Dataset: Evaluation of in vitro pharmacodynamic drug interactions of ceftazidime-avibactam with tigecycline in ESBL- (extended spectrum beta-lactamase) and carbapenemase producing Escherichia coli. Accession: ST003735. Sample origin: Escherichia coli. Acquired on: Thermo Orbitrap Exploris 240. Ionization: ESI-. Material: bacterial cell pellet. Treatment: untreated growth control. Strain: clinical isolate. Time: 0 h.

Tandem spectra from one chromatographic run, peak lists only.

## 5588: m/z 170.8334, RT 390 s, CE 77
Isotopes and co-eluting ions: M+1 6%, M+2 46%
170.8335 | 100.0 / 76.8355 | 1.0 / 57.0504 | 1.0 / 52.6877 | 1.0 / 45.4989 | 1.0

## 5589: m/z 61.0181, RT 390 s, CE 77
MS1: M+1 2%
61.0181 | 100.0

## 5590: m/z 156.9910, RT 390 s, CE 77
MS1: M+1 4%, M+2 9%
106.4997 | 5.9 / 95.8892 | 5.6 / 83.2163 | 6.3 / 59.0139 | 100.0 / 41.1377 | 5.7

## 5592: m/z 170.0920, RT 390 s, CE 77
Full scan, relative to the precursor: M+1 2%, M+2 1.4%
170.0922 | 63.7 / 153.0657 | 100.0 / 87.9859 | 13.0 / 72.0094 | 40.7

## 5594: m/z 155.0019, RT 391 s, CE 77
124.5577 | 74.2 / 113.9540 | 75.9 / 112.1815 | 80.1 / 75.6901 | 72.5 / 72.8509 | 100.0 / 65.8524 | 80.4 / 50.4898 | 84.0

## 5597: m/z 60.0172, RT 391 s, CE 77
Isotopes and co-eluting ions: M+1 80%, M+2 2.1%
60.0173 | 100.0 / 59.0141 | 0.5

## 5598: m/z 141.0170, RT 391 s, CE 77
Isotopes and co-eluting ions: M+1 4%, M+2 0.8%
59.0139 | 100.0

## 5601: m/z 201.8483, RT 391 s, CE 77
164.0468 | 6.5 / 161.1263 | 6.3 / 61.9885 | 100.0 / 59.0140 | 78.6 / 54.9640 | 6.7

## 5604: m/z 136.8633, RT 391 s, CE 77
136.8630 | 100.0 / 63.0252 | 6.5 / 45.0574 | 6.4

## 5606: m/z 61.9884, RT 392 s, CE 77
61.9884 | 100.0 / 45.9935 | 6.8

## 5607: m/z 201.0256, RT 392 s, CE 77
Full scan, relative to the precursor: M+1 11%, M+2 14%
201.0257 | 4.2 / 157.0362 | 4.5 / 61.9886 | 5.9 / 59.0139 | 100.0

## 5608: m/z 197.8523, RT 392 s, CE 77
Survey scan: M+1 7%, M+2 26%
197.8527 | 2.0 / 164.7940 | 1.8 / 128.0568 | 1.6 / 70.9338 | 1.5 / 62.9104 | 1.9 / 61.9884 | 100.0 / 45.9936 | 3.5
